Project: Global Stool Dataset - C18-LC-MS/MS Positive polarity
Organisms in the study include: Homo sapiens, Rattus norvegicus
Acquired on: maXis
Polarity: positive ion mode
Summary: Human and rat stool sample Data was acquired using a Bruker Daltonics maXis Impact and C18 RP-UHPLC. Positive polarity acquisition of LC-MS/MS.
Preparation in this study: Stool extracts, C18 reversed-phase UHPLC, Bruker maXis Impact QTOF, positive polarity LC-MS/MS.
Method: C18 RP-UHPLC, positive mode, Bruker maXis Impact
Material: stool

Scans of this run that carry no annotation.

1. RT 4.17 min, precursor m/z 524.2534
104.054 = 28%, 110.074 = 28%, 120.080 = 41%, 129.100 = 35%, 136.076 = 40%, 143.117 = 34%, 157.097 = 30%, 166.087 = 60%, 175.091 = 48%, 176.077 = 29%, 177.098 = 32%, 187.089 = 40%, 188.072 = 30%, 195.116 = 26%, 203.083 = 100%, 205.099 = 34%, 223.106 = 64%, 271.105 = 29%, 302.083 = 32%, 322.182 = 30%, 522.216 = 30%, 522.283 = 30%

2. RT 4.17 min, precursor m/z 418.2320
110.071 = 6%, 116.069 = 6%, 129.104 = 7%, 159.090 = 5%, 167.090 = 5%, 188.064 = 5%, 193.095 = 11%, 202.090 = 5%, 207.112 = 5%, 223.110 = 5%, 229.108 = 6%, 247.141 = 6%, 275.140 = 6%, 276.147 = 7%, 293.150 = 18%, 294.156 = 100%, 295.157 = 21%, 296.160 = 5%, 416.154 = 6%, 416.216 = 7%, 416.267 = 5%, 418.230 = 20%

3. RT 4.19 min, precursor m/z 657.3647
124.091 = 3%, 129.101 = 5%, 136.076 = 4%, 163.039 = 5%, 176.056 = 3%, 201.093 = 3%, 215.142 = 2%, 222.073 = 2%, 229.160 = 2%, 287.151 = 2%, 325.077 = 2%, 336.164 = 2%, 339.120 = 3%, 340.186 = 3%, 359.150 = 3%, 371.195 = 2%, 397.231 = 2%, 446.164 = 2%, 552.241 = 3%, 654.273 = 3%, 655.237 = 4%, 657.364 = 100%

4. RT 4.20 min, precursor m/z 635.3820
110.069 = 36%, 120.080 = 100%, 136.074 = 59%, 163.039 = 55%, 175.083 = 42%, 195.007 = 33%, 212.076 = 60%, 213.121 = 40%, 218.140 = 35%, 222.110 = 49%, 229.149 = 39%, 234.124 = 42%, 248.096 = 36%, 283.127 = 38%, 291.158 = 39%, 307.158 = 34%, 325.157 = 54%, 343.170 = 34%, 408.156 = 36%, 453.177 = 36%, 466.241 = 33%, 633.225 = 43%

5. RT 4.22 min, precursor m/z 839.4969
129.100 = 19%, 155.080 = 24%, 156.074 = 17%, 163.037 = 19%, 164.038 = 19%, 185.128 = 27%, 218.077 = 20%, 226.116 = 59%, 240.134 = 25%, 243.141 = 27%, 284.197 = 26%, 306.139 = 19%, 354.175 = 17%, 355.231 = 16%, 357.212 = 100%, 414.233 = 66%, 421.203 = 20%, 485.273 = 52%, 486.270 = 19%, 617.331 = 21%, 837.464 = 17%, 839.489 = 41%

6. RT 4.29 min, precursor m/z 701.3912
110.069 = 2%, 120.081 = 2%, 148.113 = 2%, 163.039 = 6%, 165.056 = 3%, 177.052 = 2%, 208.105 = 2%, 215.139 = 3%, 227.170 = 2%, 234.126 = 2%, 251.100 = 2%, 284.152 = 2%, 301.068 = 2%, 303.178 = 2%, 325.072 = 2%, 344.127 = 2%, 345.131 = 2%, 354.126 = 2%, 483.167 = 2%, 572.324 = 2%, 699.268 = 3%, 701.391 = 100%

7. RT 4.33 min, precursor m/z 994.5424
124.087 = 3%, 126.053 = 5%, 127.055 = 3%, 141.051 = 3%, 195.113 = 3%, 227.175 = 4%, 229.077 = 3%, 294.173 = 4%, 314.165 = 4%, 421.278 = 3%, 422.289 = 3%, 480.246 = 3%, 508.239 = 6%, 574.268 = 4%, 637.280 = 3%, 671.324 = 14%, 672.324 = 6%, 750.359 = 3%, 768.376 = 100%, 769.377 = 43%, 770.378 = 16%, 994.541 = 22%

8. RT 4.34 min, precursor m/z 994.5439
98.059 = 2%, 126.053 = 6%, 155.072 = 3%, 163.037 = 3%, 195.112 = 6%, 227.174 = 4%, 301.148 = 3%, 308.198 = 3%, 379.195 = 3%, 421.283 = 5%, 443.181 = 3%, 508.238 = 5%, 574.273 = 6%, 637.284 = 3%, 671.322 = 22%, 672.327 = 6%, 768.376 = 100%, 768.456 = 4%, 769.380 = 41%, 770.379 = 16%, 771.386 = 4%, 994.543 = 15%

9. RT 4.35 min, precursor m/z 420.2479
97.064 = 27%, 120.082 = 25%, 125.070 = 20%, 141.067 = 25%, 144.083 = 22%, 163.041 = 20%, 166.121 = 98%, 167.127 = 26%, 173.099 = 19%, 179.093 = 21%, 180.102 = 58%, 188.071 = 22%, 194.117 = 25%, 209.127 = 25%, 219.069 = 21%, 229.153 = 24%, 230.158 = 20%, 285.121 = 20%, 301.153 = 21%, 307.165 = 27%, 418.201 = 21%, 420.248 = 100%

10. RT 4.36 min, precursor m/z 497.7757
98.059 = 50%, 132.101 = 88%, 145.025 = 47%, 163.040 = 80%, 167.080 = 67%, 167.118 = 44%, 177.054 = 100%, 189.087 = 44%, 191.069 = 44%, 195.112 = 67%, 197.125 = 52%, 199.182 = 68%, 243.134 = 65%, 253.134 = 45%, 314.133 = 63%, 322.213 = 52%, 379.195 = 45%, 411.183 = 78%, 462.233 = 43%, 495.228 = 43%, 496.199 = 58%, 496.236 = 52%

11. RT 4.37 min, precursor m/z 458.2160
120.081 = 4%, 137.059 = 4%, 244.089 = 4%, 245.093 = 6%, 277.084 = 9%, 277.119 = 5%, 290.090 = 5%, 291.100 = 4%, 294.086 = 5%, 305.116 = 4%, 306.121 = 4%, 309.110 = 11%, 332.101 = 4%, 369.132 = 21%, 370.135 = 4%, 381.130 = 100%, 382.136 = 19%, 383.140 = 5%, 399.142 = 35%, 400.145 = 7%, 456.168 = 4%, 458.214 = 6%

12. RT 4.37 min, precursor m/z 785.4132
124.089 = 3%, 126.052 = 2%, 143.119 = 3%, 155.071 = 3%, 159.090 = 2%, 163.038 = 6%, 163.083 = 2%, 186.084 = 4%, 197.130 = 2%, 204.082 = 2%, 217.118 = 2%, 300.148 = 4%, 301.112 = 3%, 313.189 = 3%, 400.184 = 3%, 405.104 = 2%, 410.189 = 3%, 415.182 = 2%, 595.231 = 2%, 597.168 = 2%, 782.270 = 4%, 785.413 = 100%

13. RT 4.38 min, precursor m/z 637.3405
180.101 = 14%, 198.112 = 11%, 213.124 = 14%, 215.136 = 12%, 216.122 = 46%, 225.126 = 15%, 229.154 = 100%, 230.157 = 16%, 234.132 = 31%, 297.160 = 27%, 299.172 = 13%, 324.192 = 11%, 325.155 = 31%, 327.170 = 29%, 328.169 = 14%, 337.152 = 14%, 345.179 = 32%, 346.183 = 11%, 355.164 = 20%, 363.192 = 16%, 373.174 = 12%, 553.303 = 12%

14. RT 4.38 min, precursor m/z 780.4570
99.044 = 48%, 111.043 = 43%, 128.107 = 43%, 133.082 = 60%, 163.040 = 54%, 177.110 = 100%, 186.079 = 53%, 191.067 = 39%, 201.124 = 61%, 204.081 = 56%, 217.100 = 48%, 227.066 = 39%, 243.075 = 53%, 265.166 = 39%, 273.073 = 38%, 285.124 = 44%, 297.115 = 43%, 301.112 = 38%, 527.213 = 41%, 764.435 = 64%, 778.393 = 58%, 778.433 = 49%

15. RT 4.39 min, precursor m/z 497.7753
110.070 = 35%, 126.053 = 51%, 132.100 = 35%, 136.073 = 37%, 157.095 = 33%, 163.037 = 62%, 167.116 = 35%, 177.052 = 41%, 188.075 = 32%, 195.071 = 34%, 195.112 = 100%, 197.130 = 34%, 199.181 = 67%, 217.083 = 48%, 234.108 = 34%, 243.130 = 49%, 282.139 = 32%, 284.143 = 34%, 296.126 = 36%, 411.188 = 36%, 496.171 = 47%, 496.265 = 42%

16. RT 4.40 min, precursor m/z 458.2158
121.085 = 5%, 137.059 = 5%, 189.055 = 7%, 199.181 = 6%, 213.053 = 5%, 231.114 = 5%, 241.092 = 5%, 277.085 = 9%, 277.121 = 7%, 287.116 = 5%, 291.104 = 6%, 294.089 = 5%, 305.115 = 5%, 309.108 = 11%, 366.105 = 7%, 369.132 = 26%, 370.131 = 6%, 381.132 = 100%, 382.136 = 27%, 383.137 = 6%, 399.142 = 29%, 400.146 = 11%

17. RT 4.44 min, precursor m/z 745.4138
136.074 = 15%, 163.036 = 26%, 164.043 = 13%, 167.078 = 10%, 169.133 = 20%, 173.135 = 10%, 183.108 = 13%, 199.108 = 10%, 221.086 = 11%, 229.111 = 12%, 242.151 = 10%, 245.130 = 17%, 332.105 = 10%, 361.151 = 11%, 402.185 = 11%, 440.692 = 12%, 574.290 = 11%, 585.306 = 10%, 742.381 = 16%, 743.245 = 16%, 743.367 = 15%, 745.418 = 100%

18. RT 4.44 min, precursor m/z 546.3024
120.079 = 31%, 129.099 = 20%, 136.075 = 22%, 137.062 = 25%, 159.092 = 25%, 163.042 = 66%, 189.051 = 34%, 189.087 = 20%, 193.078 = 22%, 216.104 = 20%, 245.088 = 23%, 257.075 = 24%, 313.177 = 27%, 351.084 = 20%, 354.135 = 20%, 366.109 = 20%, 366.244 = 50%, 384.256 = 23%, 529.205 = 21%, 543.220 = 23%, 544.216 = 46%, 546.306 = 100%

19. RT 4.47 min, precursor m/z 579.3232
132.101 = 15%, 155.082 = 22%, 163.036 = 14%, 187.143 = 18%, 192.103 = 14%, 197.129 = 50%, 201.122 = 17%, 210.141 = 14%, 213.087 = 15%, 215.138 = 100%, 216.141 = 17%, 225.120 = 39%, 228.132 = 22%, 233.148 = 19%, 243.133 = 42%, 256.129 = 23%, 272.158 = 29%, 297.077 = 17%, 342.198 = 27%, 343.157 = 15%, 369.208 = 19%, 387.223 = 28%

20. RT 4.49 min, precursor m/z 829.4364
127.037 = 6%, 137.061 = 9%, 163.038 = 12%, 169.133 = 5%, 187.108 = 5%, 216.100 = 5%, 262.106 = 5%, 273.118 = 6%, 353.181 = 6%, 380.148 = 7%, 400.190 = 6%, 429.154 = 5%, 512.175 = 5%, 566.304 = 5%, 584.305 = 6%, 585.302 = 5%, 598.180 = 5%, 747.018 = 5%, 826.334 = 6%, 827.226 = 5%, 827.293 = 6%, 829.436 = 100%

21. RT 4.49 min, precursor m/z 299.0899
115.053 = 58%, 123.043 = 24%, 132.015 = 22%, 133.062 = 38%, 137.022 = 36%, 137.061 = 24%, 143.049 = 61%, 145.029 = 28%, 156.104 = 32%, 161.057 = 65%, 162.063 = 24%, 163.037 = 28%, 185.086 = 22%, 189.054 = 100%, 199.072 = 21%, 210.048 = 27%, 211.102 = 31%, 212.062 = 23%, 214.083 = 21%, 226.073 = 26%, 227.118 = 22%, 238.083 = 39%

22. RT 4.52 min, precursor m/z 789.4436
120.081 = 12%, 130.081 = 14%, 136.078 = 12%, 163.040 = 30%, 214.069 = 14%, 215.135 = 13%, 243.135 = 12%, 270.109 = 12%, 285.086 = 14%, 295.167 = 11%, 349.174 = 11%, 366.146 = 14%, 386.237 = 16%, 461.149 = 13%, 479.175 = 11%, 786.344 = 20%, 786.409 = 14%, 786.427 = 15%, 787.251 = 16%, 787.292 = 12%, 787.423 = 13%, 789.439 = 100%

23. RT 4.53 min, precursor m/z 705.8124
97.026 = 32%, 120.079 = 40%, 136.076 = 36%, 145.062 = 30%, 163.039 = 62%, 165.058 = 29%, 166.091 = 27%, 177.053 = 66%, 182.080 = 64%, 197.123 = 32%, 213.126 = 44%, 229.153 = 34%, 234.122 = 100%, 260.086 = 30%, 295.161 = 52%, 300.157 = 33%, 410.201 = 33%, 451.181 = 26%, 525.231 = 54%, 596.267 = 34%, 704.227 = 34%, 704.279 = 26%

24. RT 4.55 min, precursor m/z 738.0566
136.076 = 100%, 159.111 = 24%, 163.038 = 40%, 165.054 = 23%, 169.098 = 32%, 177.057 = 26%, 180.104 = 25%, 204.091 = 23%, 218.149 = 21%, 229.156 = 32%, 233.167 = 22%, 257.137 = 24%, 263.140 = 35%, 274.113 = 25%, 285.122 = 31%, 332.153 = 22%, 382.165 = 22%, 386.239 = 42%, 393.709 = 21%, 527.315 = 21%, 595.212 = 22%, 597.263 = 23%

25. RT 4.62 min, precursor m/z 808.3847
163.038 = 29%, 169.096 = 79%, 173.126 = 16%, 186.123 = 17%, 201.122 = 19%, 217.118 = 15%, 229.152 = 53%, 235.107 = 23%, 240.168 = 56%, 263.101 = 22%, 268.163 = 52%, 279.133 = 100%, 280.135 = 16%, 360.152 = 67%, 383.191 = 25%, 413.184 = 22%, 431.191 = 76%, 432.194 = 28%, 502.266 = 31%, 503.265 = 15%, 530.260 = 72%, 531.256 = 15%

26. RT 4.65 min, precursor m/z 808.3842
120.079 = 25%, 141.102 = 25%, 163.040 = 19%, 169.096 = 72%, 227.113 = 11%, 235.106 = 26%, 240.169 = 28%, 245.123 = 13%, 263.105 = 15%, 268.165 = 63%, 279.133 = 84%, 280.133 = 17%, 360.156 = 40%, 383.190 = 13%, 403.200 = 20%, 431.191 = 100%, 432.195 = 19%, 502.266 = 25%, 530.259 = 65%, 531.257 = 13%, 532.272 = 14%, 546.293 = 14%

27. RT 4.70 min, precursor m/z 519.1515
116.072 = 2%, 117.033 = 2%, 123.042 = 2%, 130.065 = 3%, 135.043 = 11%, 145.028 = 10%, 151.041 = 2%, 151.076 = 2%, 163.038 = 100%, 164.041 = 15%, 165.053 = 3%, 177.051 = 2%, 203.069 = 3%, 293.123 = 2%

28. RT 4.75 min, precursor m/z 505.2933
115.085 = 23%, 130.088 = 34%, 136.074 = 28%, 147.046 = 25%, 151.073 = 34%, 162.090 = 26%, 163.040 = 55%, 164.074 = 30%, 180.098 = 28%, 185.095 = 23%, 191.069 = 31%, 201.074 = 24%, 205.160 = 39%, 215.141 = 25%, 254.112 = 28%, 281.084 = 22%, 310.107 = 24%, 315.118 = 26%, 388.139 = 24%, 503.219 = 23%, 503.280 = 24%, 505.293 = 100%

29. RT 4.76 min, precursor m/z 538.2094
120.077 = 26%, 136.075 = 25%, 137.059 = 27%, 145.050 = 24%, 156.074 = 29%, 161.059 = 41%, 163.039 = 100%, 182.083 = 26%, 183.105 = 30%, 188.068 = 29%, 197.125 = 31%, 219.130 = 30%, 231.105 = 27%, 244.121 = 25%, 335.086 = 26%, 360.154 = 27%, 365.125 = 26%, 376.128 = 25%, 410.139 = 34%, 535.207 = 25%, 536.187 = 53%, 538.207 = 62%

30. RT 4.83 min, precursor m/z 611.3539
92.046 = 19%, 120.080 = 24%, 130.064 = 25%, 133.084 = 100%, 146.093 = 19%, 155.071 = 19%, 161.114 = 20%, 163.037 = 30%, 175.087 = 20%, 177.111 = 21%, 185.089 = 25%, 191.141 = 19%, 203.123 = 23%, 277.148 = 20%, 343.164 = 43%, 344.165 = 78%, 421.130 = 19%, 450.221 = 19%, 466.212 = 24%, 608.823 = 35%, 609.230 = 48%, 609.324 = 32%

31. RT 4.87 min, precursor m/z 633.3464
111.043 = 67%, 120.081 = 40%, 133.086 = 100%, 142.068 = 40%, 147.041 = 35%, 163.038 = 80%, 177.110 = 87%, 187.105 = 33%, 212.089 = 37%, 233.166 = 33%, 243.119 = 39%, 244.098 = 37%, 355.101 = 40%, 359.156 = 40%, 435.127 = 45%, 508.207 = 58%, 509.212 = 66%, 510.216 = 57%, 591.303 = 34%, 630.323 = 36%, 630.834 = 44%, 631.343 = 52%

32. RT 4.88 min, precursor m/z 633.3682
111.042 = 45%, 119.051 = 28%, 120.079 = 51%, 130.049 = 38%, 131.071 = 30%, 133.085 = 64%, 137.027 = 32%, 137.061 = 38%, 137.079 = 26%, 147.076 = 42%, 163.038 = 40%, 177.111 = 49%, 221.133 = 27%, 287.148 = 39%, 325.172 = 29%, 343.166 = 100%, 369.205 = 31%, 455.156 = 34%, 508.203 = 33%, 510.213 = 35%, 630.827 = 37%, 631.292 = 37%

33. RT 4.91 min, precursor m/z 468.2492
110.071 = 4%, 131.053 = 2%, 135.046 = 2%, 152.076 = 3%, 156.077 = 3%, 205.093 = 2%, 212.128 = 2%, 225.138 = 3%, 259.076 = 2%, 271.145 = 8%, 277.052 = 2%, 283.142 = 3%, 285.159 = 20%, 286.162 = 5%, 324.108 = 2%, 343.164 = 15%, 344.172 = 100%, 345.176 = 21%, 346.174 = 3%, 420.285 = 3%, 466.288 = 8%, 468.248 = 12%

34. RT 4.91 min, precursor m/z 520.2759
120.078 = 20%, 132.082 = 22%, 159.112 = 54%, 163.037 = 40%, 170.059 = 19%, 187.106 = 48%, 189.056 = 17%, 216.103 = 100%, 217.104 = 27%, 233.125 = 22%, 234.128 = 18%, 241.100 = 37%, 258.116 = 18%, 273.121 = 24%, 283.108 = 71%, 296.160 = 18%, 301.116 = 25%, 327.121 = 17%, 334.176 = 27%, 391.163 = 19%, 392.140 = 15%, 504.172 = 17%

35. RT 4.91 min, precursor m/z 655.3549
124.069 = 13%, 133.088 = 29%, 137.021 = 13%, 137.057 = 41%, 147.080 = 13%, 163.040 = 62%, 166.086 = 14%, 180.103 = 14%, 216.127 = 12%, 238.100 = 13%, 261.131 = 22%, 292.154 = 13%, 297.172 = 13%, 305.157 = 29%, 329.170 = 15%, 497.215 = 16%, 621.281 = 13%, 652.345 = 30%, 652.839 = 24%, 653.266 = 16%, 653.339 = 23%, 655.349 = 100%

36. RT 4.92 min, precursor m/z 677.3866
120.078 = 48%, 131.066 = 58%, 133.085 = 96%, 136.077 = 38%, 137.060 = 42%, 147.074 = 42%, 155.067 = 50%, 156.077 = 39%, 159.090 = 39%, 163.039 = 77%, 173.127 = 41%, 177.054 = 44%, 177.112 = 54%, 180.100 = 43%, 246.101 = 40%, 350.135 = 41%, 375.198 = 61%, 437.235 = 51%, 674.346 = 69%, 674.860 = 82%, 675.252 = 43%, 675.352 = 100%

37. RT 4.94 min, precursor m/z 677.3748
133.085 = 24%, 137.062 = 30%, 156.075 = 20%, 163.038 = 100%, 177.113 = 42%, 180.102 = 76%, 184.110 = 26%, 239.147 = 20%, 246.115 = 23%, 283.056 = 20%, 286.141 = 24%, 287.151 = 26%, 295.162 = 21%, 302.158 = 23%, 303.169 = 26%, 374.118 = 24%, 392.187 = 20%, 437.231 = 24%, 481.262 = 23%, 674.356 = 60%, 674.858 = 33%, 675.358 = 39%

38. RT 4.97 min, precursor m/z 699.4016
111.045 = 32%, 133.086 = 82%, 137.059 = 32%, 163.040 = 63%, 166.084 = 26%, 177.053 = 30%, 187.109 = 29%, 199.097 = 30%, 212.101 = 26%, 221.137 = 31%, 243.120 = 33%, 246.133 = 25%, 283.063 = 26%, 393.222 = 35%, 407.153 = 28%, 481.261 = 29%, 521.180 = 28%, 696.369 = 62%, 696.874 = 100%, 697.291 = 31%, 697.352 = 38%, 697.368 = 27%

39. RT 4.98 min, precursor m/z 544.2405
120.082 = 34%, 129.067 = 28%, 141.102 = 28%, 155.081 = 82%, 166.086 = 33%, 169.096 = 74%, 180.101 = 35%, 183.077 = 100%, 194.076 = 25%, 200.142 = 26%, 242.061 = 25%, 250.118 = 25%, 257.090 = 26%, 325.110 = 24%, 351.105 = 30%, 351.167 = 61%, 368.105 = 25%, 380.149 = 26%, 467.186 = 28%, 497.180 = 24%, 508.139 = 29%, 542.261 = 27%

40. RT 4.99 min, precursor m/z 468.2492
172.108 = 2%, 211.123 = 2%, 212.129 = 3%, 225.138 = 4%, 270.136 = 2%, 271.143 = 5%, 284.152 = 2%, 285.160 = 23%, 286.163 = 6%, 343.164 = 19%, 344.173 = 100%, 345.177 = 21%, 346.177 = 4%, 468.250 = 9%

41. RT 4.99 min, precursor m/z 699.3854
120.080 = 9%, 133.085 = 20%, 161.092 = 11%, 163.038 = 13%, 177.111 = 8%, 203.072 = 8%, 267.126 = 8%, 287.144 = 11%, 305.159 = 14%, 308.146 = 8%, 364.046 = 9%, 437.233 = 19%, 517.186 = 8%, 525.287 = 9%, 537.225 = 7%, 696.373 = 32%, 696.871 = 18%, 697.250 = 8%, 697.286 = 7%, 697.365 = 17%, 697.865 = 8%, 699.380 = 100%

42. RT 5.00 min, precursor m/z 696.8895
120.080 = 59%, 133.087 = 100%, 163.038 = 33%, 177.053 = 46%, 177.111 = 54%, 180.099 = 30%, 193.084 = 35%, 229.154 = 37%, 242.083 = 31%, 261.126 = 30%, 262.138 = 33%, 295.074 = 31%, 305.158 = 32%, 349.179 = 39%, 393.211 = 31%, 400.153 = 33%, 437.235 = 71%, 481.267 = 52%, 525.284 = 39%, 526.278 = 33%, 569.314 = 70%, 695.256 = 34%

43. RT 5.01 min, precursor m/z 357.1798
96.043 = 67%, 103.056 = 21%, 120.082 = 100%, 121.083 = 33%, 128.051 = 22%, 129.068 = 21%, 137.056 = 18%, 146.060 = 98%, 147.057 = 21%, 147.086 = 19%, 152.141 = 43%, 166.085 = 53%, 173.059 = 22%, 174.095 = 20%, 189.088 = 18%, 197.130 = 23%, 226.087 = 23%, 255.121 = 18%, 257.126 = 18%, 262.151 = 25%, 287.133 = 18%, 357.180 = 66%

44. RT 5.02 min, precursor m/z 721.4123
120.081 = 22%, 133.085 = 100%, 163.037 = 54%, 175.115 = 20%, 177.113 = 28%, 195.077 = 18%, 227.171 = 19%, 269.139 = 18%, 340.256 = 19%, 357.191 = 21%, 393.209 = 21%, 437.242 = 21%, 481.258 = 32%, 506.231 = 25%, 609.304 = 18%, 702.204 = 26%, 705.277 = 18%, 718.380 = 51%, 718.886 = 63%, 719.293 = 20%, 719.385 = 43%, 719.766 = 18%

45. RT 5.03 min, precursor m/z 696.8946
101.074 = 23%, 111.043 = 27%, 120.079 = 32%, 133.087 = 100%, 155.069 = 36%, 163.039 = 44%, 164.043 = 22%, 177.111 = 36%, 180.096 = 29%, 186.122 = 24%, 195.117 = 29%, 201.052 = 23%, 217.135 = 26%, 243.120 = 25%, 283.175 = 24%, 287.144 = 42%, 393.205 = 48%, 437.238 = 35%, 443.145 = 24%, 467.205 = 22%, 570.308 = 23%, 694.252 = 25%

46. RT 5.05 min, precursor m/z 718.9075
120.083 = 25%, 130.052 = 19%, 133.085 = 100%, 136.075 = 18%, 166.089 = 20%, 177.112 = 24%, 181.086 = 19%, 187.104 = 19%, 202.085 = 18%, 221.136 = 29%, 226.119 = 34%, 228.107 = 20%, 239.108 = 19%, 287.150 = 23%, 305.152 = 18%, 349.187 = 49%, 393.207 = 19%, 403.199 = 21%, 437.230 = 44%, 481.263 = 30%, 505.246 = 18%, 569.323 = 21%

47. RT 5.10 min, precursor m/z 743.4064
133.085 = 18%, 155.069 = 6%, 162.087 = 6%, 163.037 = 9%, 177.112 = 10%, 180.100 = 8%, 190.079 = 6%, 217.107 = 6%, 303.174 = 9%, 305.154 = 6%, 320.144 = 9%, 349.184 = 6%, 393.213 = 9%, 437.242 = 10%, 481.264 = 9%, 504.221 = 6%, 526.292 = 6%, 740.397 = 22%, 740.899 = 11%, 741.297 = 6%, 741.395 = 11%, 743.403 = 100%

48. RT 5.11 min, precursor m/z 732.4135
120.078 = 40%, 133.085 = 68%, 137.060 = 35%, 138.053 = 96%, 153.060 = 30%, 155.070 = 43%, 159.091 = 38%, 163.036 = 49%, 168.064 = 48%, 177.112 = 63%, 186.076 = 94%, 197.104 = 35%, 204.087 = 100%, 205.089 = 35%, 213.125 = 31%, 245.120 = 33%, 305.154 = 30%, 349.177 = 70%, 428.213 = 33%, 437.232 = 45%, 481.268 = 54%, 569.320 = 42%

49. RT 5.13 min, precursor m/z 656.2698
137.060 = 10%, 147.043 = 14%, 151.039 = 16%, 163.037 = 18%, 175.038 = 7%, 179.072 = 18%, 180.101 = 8%, 195.066 = 100%, 196.069 = 12%, 197.070 = 7%, 201.122 = 8%, 207.066 = 25%, 225.073 = 8%, 244.088 = 7%, 273.163 = 7%, 299.141 = 9%, 318.136 = 6%, 368.207 = 7%, 534.195 = 8%, 597.196 = 10%, 654.211 = 7%, 656.269 = 14%

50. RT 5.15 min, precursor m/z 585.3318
129.103 = 16%, 143.119 = 100%, 157.133 = 21%, 159.077 = 19%, 171.115 = 44%, 172.073 = 20%, 183.113 = 14%, 185.126 = 14%, 187.071 = 19%, 199.181 = 14%, 226.117 = 13%, 228.133 = 14%, 229.119 = 46%, 230.143 = 14%, 240.137 = 14%, 248.160 = 25%, 272.161 = 14%, 287.098 = 15%, 300.155 = 42%, 345.215 = 36%, 413.243 = 14%, 416.251 = 24%

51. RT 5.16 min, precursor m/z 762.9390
133.086 = 50%, 163.039 = 22%, 173.082 = 12%, 176.096 = 12%, 177.112 = 16%, 180.104 = 12%, 243.124 = 18%, 261.134 = 14%, 281.153 = 16%, 301.116 = 14%, 305.158 = 11%, 316.138 = 11%, 327.201 = 12%, 343.168 = 55%, 375.206 = 16%, 393.208 = 25%, 437.237 = 14%, 463.258 = 12%, 517.218 = 11%, 519.199 = 100%, 589.300 = 17%, 591.318 = 22%

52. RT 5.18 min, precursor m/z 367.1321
117.034 = 10%, 130.064 = 2%, 135.045 = 28%, 136.049 = 3%, 145.029 = 19%, 146.060 = 7%, 159.090 = 3%, 163.040 = 100%, 164.044 = 11%, 188.072 = 20%, 189.075 = 2%

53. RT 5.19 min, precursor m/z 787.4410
133.086 = 24%, 136.077 = 6%, 155.067 = 9%, 163.038 = 9%, 164.078 = 6%, 165.057 = 6%, 177.057 = 7%, 180.106 = 6%, 305.163 = 8%, 349.184 = 6%, 393.210 = 8%, 399.164 = 6%, 481.262 = 9%, 507.294 = 7%, 525.295 = 7%, 569.313 = 13%, 660.381 = 6%, 784.424 = 22%, 784.934 = 10%, 785.425 = 10%, 785.935 = 7%, 787.436 = 100%

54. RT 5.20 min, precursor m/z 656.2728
137.060 = 4%, 147.044 = 19%, 151.039 = 14%, 163.038 = 5%, 175.040 = 8%, 179.069 = 14%, 180.075 = 3%, 195.066 = 100%, 196.070 = 10%, 197.072 = 3%, 204.096 = 3%, 207.065 = 64%, 208.068 = 6%, 299.093 = 3%, 403.140 = 13%, 404.142 = 3%, 427.122 = 3%, 534.201 = 4%, 597.195 = 7%, 598.196 = 3%, 654.294 = 4%, 656.269 = 11%

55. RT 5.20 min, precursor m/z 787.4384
110.064 = 10%, 120.084 = 16%, 133.087 = 28%, 137.061 = 12%, 155.072 = 15%, 162.113 = 9%, 163.040 = 24%, 177.112 = 18%, 221.141 = 9%, 260.103 = 9%, 287.145 = 9%, 299.142 = 15%, 349.183 = 14%, 365.150 = 10%, 385.153 = 10%, 525.292 = 14%, 569.312 = 14%, 784.427 = 13%, 784.922 = 13%, 785.381 = 9%, 785.433 = 13%, 787.431 = 100%

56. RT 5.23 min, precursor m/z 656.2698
137.056 = 6%, 147.044 = 14%, 151.040 = 7%, 155.071 = 7%, 162.111 = 5%, 163.038 = 11%, 175.037 = 6%, 177.052 = 7%, 179.071 = 14%, 195.065 = 100%, 196.069 = 17%, 207.064 = 36%, 208.071 = 8%, 325.112 = 5%, 403.137 = 11%, 597.192 = 8%, 598.205 = 8%, 599.202 = 7%, 653.367 = 5%, 654.222 = 6%, 654.263 = 8%, 656.277 = 15%

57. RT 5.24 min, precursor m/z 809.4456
120.078 = 8%, 129.101 = 8%, 133.086 = 23%, 136.079 = 7%, 155.069 = 11%, 177.110 = 11%, 180.103 = 10%, 246.116 = 9%, 305.155 = 11%, 393.211 = 9%, 435.170 = 8%, 437.238 = 13%, 438.243 = 8%, 444.194 = 8%, 569.310 = 12%, 614.366 = 8%, 629.297 = 9%, 806.359 = 11%, 806.438 = 9%, 806.936 = 17%, 807.453 = 9%, 809.447 = 100%

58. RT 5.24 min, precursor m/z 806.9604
99.043 = 24%, 133.086 = 100%, 137.059 = 38%, 147.042 = 24%, 163.036 = 28%, 166.085 = 30%, 177.110 = 92%, 197.125 = 32%, 243.123 = 26%, 269.081 = 28%, 300.152 = 46%, 309.188 = 29%, 331.178 = 35%, 349.179 = 43%, 371.228 = 24%, 393.205 = 39%, 437.236 = 34%, 481.261 = 44%, 525.287 = 27%, 613.338 = 27%, 805.282 = 25%, 805.341 = 34%

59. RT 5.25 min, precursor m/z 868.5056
868.506 = 100%

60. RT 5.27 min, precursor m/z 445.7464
133.064 = 11%, 137.057 = 12%, 156.104 = 11%, 164.065 = 13%, 179.091 = 18%, 206.076 = 12%, 225.102 = 13%, 227.106 = 12%, 233.122 = 12%, 235.146 = 14%, 249.113 = 12%, 284.111 = 12%, 286.135 = 12%, 306.093 = 12%, 306.128 = 12%, 319.128 = 15%, 343.163 = 17%, 398.341 = 67%, 399.345 = 14%, 426.152 = 11%, 430.333 = 33%, 445.747 = 100%
